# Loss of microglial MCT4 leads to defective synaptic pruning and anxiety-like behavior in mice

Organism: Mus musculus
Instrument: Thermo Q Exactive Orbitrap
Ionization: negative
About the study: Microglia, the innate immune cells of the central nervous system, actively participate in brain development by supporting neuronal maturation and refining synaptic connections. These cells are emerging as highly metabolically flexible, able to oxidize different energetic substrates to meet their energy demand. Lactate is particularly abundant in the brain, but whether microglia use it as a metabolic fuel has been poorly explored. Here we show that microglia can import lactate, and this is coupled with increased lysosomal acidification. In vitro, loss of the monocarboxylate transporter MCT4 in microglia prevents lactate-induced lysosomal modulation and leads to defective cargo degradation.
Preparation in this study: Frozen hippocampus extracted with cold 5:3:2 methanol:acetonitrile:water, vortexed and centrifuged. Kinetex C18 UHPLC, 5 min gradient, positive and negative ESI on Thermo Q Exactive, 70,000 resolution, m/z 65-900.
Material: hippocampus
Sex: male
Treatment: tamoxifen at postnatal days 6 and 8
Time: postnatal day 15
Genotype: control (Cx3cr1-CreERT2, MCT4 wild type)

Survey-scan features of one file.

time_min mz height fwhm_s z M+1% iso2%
0.60 126.904 3.3e4 1 - - -
0.60 205.962 1.2e4 2 - - -
0.60 197.969 4.8e4 4 - - -
0.60 145.049 1.6e4 2 - - -
0.60 158.892 1.3e4 3 - - -
0.61 154.927 5.8e4 4 - - -
0.61 259.970 5.8e4 4 - - -
0.61 192.957 2.4e4 3 - - -
0.61 356.029 1.9e4 2 - - -
0.61 252.025 1.5e4 2 - - -
0.61 140.045 1.3e4 2 - - -
0.61 347.102 4.8e4 2 - - -
0.61 137.034 4.1e4 2 - - -
0.61 249.966 3.3e4 3 - - -
0.61 163.060 2.4e4 2 - - -
0.61 233.955 2.3e4 2 - - -
0.61 207.998 2.1e4 2 - - -
0.61 170.892 2.1e4 2 - - -
0.61 217.988 2.0e4 2 - - -
0.61 496.087 1.8e4 2 - - -
0.61 171.101 1.4e4 2 - - -
0.61 283.985 1.1e4 2 - - -
0.62 132.980 8.9e4 2 - - -
0.62 127.000 7.9e4 3 - - -
0.62 194.937 4.6e4 1 - - -
0.62 236.971 4.4e4 3 - - -
0.62 537.050 3.7e4 2 - - -
0.62 177.967 3.6e4 2 - - -
0.62 244.059 3.3e4 2 - - -
0.62 254.958 3.0e4 2 - - -
0.62 76.968 3.0e4 2 - - -
0.62 201.025 2.9e4 2 - - -
0.62 164.956 2.9e4 2 - - -
0.62 240.943 2.7e4 2 - - -
0.62 172.957 2.6e4 2 - - -
0.62 154.011 2.5e4 2 - - -
0.62 193.962 2.4e4 2 - - -
0.62 180.921 2.1e4 2 - - -
0.62 121.039 1.9e4 2 - - -
0.62 536.066 1.8e4 2 - - -
0.62 136.931 1.8e4 2 - - -
0.62 212.910 1.7e4 2 - - -
0.63 95.979 2.3e4 2 - - -
0.63 90.018 1.2e4 2 - - -
0.63 277.032 8.6e4 2 - - -
0.63 221.029 6.1e4 2 - - -
0.63 266.088 5.2e4 1 - - -
0.64 346.999 9.1e4 2 - - -
0.64 431.090 9.0e4 2 - - -
0.64 103.002 8.6e4 2 - - -
0.64 284.098 8.1e4 1 - - -
0.64 472.053 7.9e4 2 - - -
0.64 265.026 6.7e4 4 - - -
0.64 281.996 6.1e4 2 - - -
0.64 292.058 5.4e4 2 - - -
0.64 471.069 5.3e4 2 - - -
0.64 254.088 4.9e4 2 - - -
0.64 206.010 4.8e4 2 - - -
0.64 346.074 4.6e4 1 - - -
0.64 155.045 4.4e4 3 - - -
0.64 307.114 3.0e4 3 - - -
0.64 93.970 1.5e4 2 - - -
0.64 87.043 9.2e4 2 - - -
0.64 381.110 9.1e4 1 - - -
0.64 250.020 8.6e4 2 - - -
0.64 282.119 7.7e4 2 - - -
0.64 536.997 7.6e4 1 - - -
0.64 128.006 7.5e4 2 - - -
0.64 100.998 7.0e4 5 - - -
0.64 121.990 6.7e4 2 - - -
0.64 765.084 6.3e4 1 - - -
0.64 125.997 6.2e4 2 - - -
0.64 80.963 5.7e4 2 - - -
0.64 433.037 4.6e4 2 - - -
0.64 272.072 3.7e4 2 - - -
0.65 515.055 8.9e4 1 - - -
0.65 316.116 8.1e4 1 - - -
0.65 268.103 6.3e4 2 - - -
0.65 430.954 5.7e4 2 - - -
0.65 243.038 4.8e4 2 - - -
0.65 298.113 4.6e4 3 - - -
0.65 429.956 4.2e4 2 - - -
0.65 339.062 3.3e4 2 - - -
0.65 205.921 3.1e4 2 - - -
0.65 474.009 2.8e4 1 - - -
0.65 254.034 2.8e4 4 - - -
0.65 119.974 2.4e4 3 - - -
0.65 191.994 2.2e4 5 - - -
0.65 267.981 2.0e4 3 - - -
0.66 466.123 5.5e4 2 - - -
0.66 306.086 5.4e4 2 - - -
0.66 108.011 3.4e4 1 - - -
0.66 73.015 1.8e4 4 - - -
0.66 113.023 3.0e4 2 - - -
0.67 166.028 9.3e4 2 - - -
0.67 189.087 8.4e4 1 - - -
0.67 523.269 8.3e4 1 - - -
0.67 767.244 8.2e4 2 - - -
0.67 898.314 7.8e4 1 - - -
0.67 89.036 6.8e4 1 - - -
